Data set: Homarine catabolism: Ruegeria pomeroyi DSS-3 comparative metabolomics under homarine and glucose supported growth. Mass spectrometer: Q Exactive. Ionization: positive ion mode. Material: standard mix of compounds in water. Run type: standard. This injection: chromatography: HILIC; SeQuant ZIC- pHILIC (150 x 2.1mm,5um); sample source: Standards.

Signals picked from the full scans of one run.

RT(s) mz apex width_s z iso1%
87 346.1861 3.3e4 6 - -
87 255.1591 3.1e4 6 - -
87 680.4801 3.0e4 14 - -
87 189.1486 2.7e4 14 - -
88 340.2329 9.9e4 10 - -
88 357.1520 6.6e4 9 - -
88 317.1959 3.2e4 9 - -
88 311.0983 2.6e4 8 - -
89 338.1809 2.3e5 7 - -
89 324.2017 1.8e5 11 1 11
89 205.1435 1.8e5 13 - -
89 366.1762 1.5e5 12 1 19
89 231.1228 1.1e5 17 - -
89 276.1442 1.0e5 17 - -
89 60.0582 8.4e4 21 - -
89 254.1363 8.3e4 8 - -
89 394.2072 7.8e4 10 - -
89 422.2022 6.1e4 17 - -
89 379.2072 5.3e4 7 - -
89 343.1363 4.6e4 8 - -
89 302.1961 4.4e4 16 - -
89 338.2174 3.8e4 10 - -
89 157.0861 3.7e4 9 - -
89 265.1476 3.6e4 12 - -
89 350.1447 3.3e4 6 - -
89 406.2070 3.2e4 6 - -
89 319.1389 3.2e4 7 - -
89 147.0805 3.2e4 14 - -
89 277.1282 3.0e4 8 - -
89 381.2678 2.8e4 11 - -
89 84.0580 2.2e4 76 - -
89 493.3274 2.1e4 5 - -
90 222.1700 1.2e5 13 - -
90 404.2066 7.8e4 19 - -
90 289.1282 5.8e4 14 - -
90 333.0802 5.8e4 14 - -
90 332.1705 5.5e4 17 - -
90 263.1489 5.2e4 12 - -
90 367.2157 5.2e4 13 - -
90 274.1649 3.6e4 12 - -
90 205.0971 3.1e4 14 - -
90 208.1697 2.8e4 80 - -
90 211.1694 2.8e4 14 - -
90 292.1835 2.8e4 8 - -
90 150.0268 2.5e4 45 - -
91 321.2019 2.4e5 8 1 14
91 341.1207 2.1e5 9 - -
91 301.1047 1.1e5 8 - -
91 275.1600 1.1e5 12 - -
91 380.1916 9.4e4 17 - -
91 105.0447 6.3e4 5 - -
91 357.0945 5.1e4 7 - -
91 247.1541 5.0e4 18 - -
91 394.1497 3.5e4 11 - -
91 288.1805 2.8e4 8 - -
91 312.1440 2.8e4 6 - -
91 165.1387 2.5e4 48 - -
91 420.3319 2.3e4 28 - -
92 305.1706 1.2e5 12 - -
92 352.1603 8.7e4 12 - -
92 296.1493 5.2e4 12 - -
92 233.1385 3.7e4 5 - -
92 131.0857 3.6e4 8 - -
92 291.1340 3.6e4 12 - -
92 339.1846 3.5e4 7 - -
92 155.0704 3.2e4 12 - -
92 475.2971 2.7e4 9 - -
92 140.0107 2.3e4 9 - -
93 241.1045 1.9e5 15 - -
93 292.1753 1.7e5 15 - -
93 187.0965 1.1e5 10 - -
93 147.1016 5.1e4 8 - -
93 392.1548 5.0e4 8 - -
93 209.1537 3.1e4 5 - -
94 91.0548 1.9e5 20 - -
94 132.0738 1.5e5 13 - -
94 239.0890 1.2e5 12 - -
94 129.0912 1.1e5 13 - -
94 227.0889 1.0e5 12 - -
94 262.1288 8.7e4 10 - -
94 313.1758 4.3e4 95 - -
94 66.0346 4.2e4 54 - -
94 153.0911 2.9e4 25 - -
94 160.0969 2.4e4 13 - -
95 306.1546 2.5e5 16 1 16
95 264.1805 1.7e5 16 - -
95 150.1126 1.1e5 10 - -
95 236.1492 1.0e5 12 - -
95 158.1540 9.3e4 14 - -
95 334.1860 8.1e4 14 - -
95 282.1314 6.5e4 9 - -
95 319.1864 6.3e4 15 - -
95 275.1389 5.7e4 11 - -
95 318.1548 5.4e4 18 - -
95 171.1538 4.7e4 10 - -
95 243.1227 4.1e4 12 - -
95 67.0424 3.8e4 29 - -
95 216.1533 3.7e4 8 - -
95 304.1754 3.2e4 16 - -
95 157.0495 2.9e4 6 - -
